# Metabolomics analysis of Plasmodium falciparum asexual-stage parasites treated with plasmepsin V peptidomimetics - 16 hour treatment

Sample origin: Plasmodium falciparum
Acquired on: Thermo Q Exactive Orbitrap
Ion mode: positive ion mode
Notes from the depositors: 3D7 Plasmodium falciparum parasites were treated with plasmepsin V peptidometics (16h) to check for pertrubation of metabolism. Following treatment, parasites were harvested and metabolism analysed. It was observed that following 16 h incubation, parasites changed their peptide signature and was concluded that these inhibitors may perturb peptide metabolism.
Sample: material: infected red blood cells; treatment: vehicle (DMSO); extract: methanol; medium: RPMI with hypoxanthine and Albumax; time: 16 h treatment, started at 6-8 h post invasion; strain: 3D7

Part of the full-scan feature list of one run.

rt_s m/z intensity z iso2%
737 227.212 4.6e4 - -
737 453.447 3.9e4 - -
738 116.058 2.8e5 - -
738 300.098 1.2e5 - -
738 212.033 7.6e4 - -
738 158.154 6.9e4 - -
738 173.129 4.0e4 - -
739 340.225 1.1e5 - -
739 498.400 6.1e4 - -
739 166.975 5.5e4 - -
740 117.068 2.0e5 - -
740 342.238 1.5e5 - -
740 160.034 1.1e5 - -
740 731.237 8.0e4 1 -
740 336.066 6.2e4 - -
740 371.962 6.1e4 - -
740 407.165 5.5e4 - -
740 445.164 5.0e4 - -
741 231.134 2.8e5 - -
741 250.118 1.1e5 - -
741 265.998 8.8e4 - -
741 305.991 3.5e4 - -
742 314.084 2.5e5 - -
742 200.027 1.5e5 - -
742 340.041 6.5e4 - -
742 299.974 4.7e4 - -
743 245.186 1.3e5 - -
743 413.790 7.9e4 - -
743 454.847 5.3e4 - -
744 128.070 5.4e4 - -
745 143.081 2.4e5 - -
745 212.055 1.0e5 - -
745 116.088 7.6e4 - -
745 453.277 7.3e4 - -
745 158.092 7.0e4 - -
745 238.092 1.3e5 - -
746 300.204 8.4e4 - -
747 340.881 7.8e4 - -
747 256.081 6.0e4 - -
747 334.865 5.5e4 - -
747 177.091 5.3e4 - -
747 348.772 5.0e4 - -
747 145.097 4.7e4 - -
747 435.333 4.0e4 - -
748 184.920 4.5e4 - -
748 315.087 4.3e4 - -
748 402.882 4.2e4 - -
749 212.087 2.5e5 - -
749 374.857 7.1e4 - -
750 268.893 1.5e5 - -
750 212.134 9.5e4 - -
750 212.061 8.8e4 - -
750 308.885 7.8e4 - -
750 296.051 6.1e4 - -
750 327.008 5.3e4 - -
750 462.850 4.2e4 - -
750 213.177 4.0e4 - -
751 202.921 1.8e5 - -
751 162.929 1.5e5 - -
751 193.142 4.8e4 - -
751 497.336 3.7e4 - -
751 428.177 3.6e4 - -
751 215.128 3.4e4 - -
752 288.101 9.1e4 - -
753 362.022 4.3e4 - -
754 340.180 3.6e4 - -
755 236.072 7.8e4 - -
755 212.129 7.6e4 - -
755 299.064 7.1e4 - -
755 212.055 6.6e4 - -
755 452.359 5.9e4 - -
755 96.957 5.7e4 - -
756 159.027 4.7e4 - -
756 196.105 4.1e4 - -
757 100.112 1.2e5 - -
757 388.052 8.1e4 - -
757 236.112 7.2e4 - -
757 251.164 6.9e4 - -
758 277.082 1.7e5 - -
758 284.222 6.6e4 - -
758 226.180 6.0e4 - -
759 162.123 1.8e5 - -
759 175.057 1.6e5 - -
759 285.241 7.0e4 - -
759 173.092 6.8e4 - -
759 190.107 6.5e4 - -
760 162.101 1.8e5 - -
760 235.117 1.0e5 - -
760 162.057 8.4e4 - -
760 257.152 7.9e4 - -
761 816.700 5.0e4 - -
761 249.205 3.8e4 - -
762 163.110 1.4e5 - -
762 146.980 1.1e5 - -
762 332.008 1.1e5 - -
762 701.491 8.7e4 - -
762 151.096 7.1e4 - -
762 323.109 6.2e4 - -
762 456.351 5.9e4 - -
762 227.198 5.2e4 - -
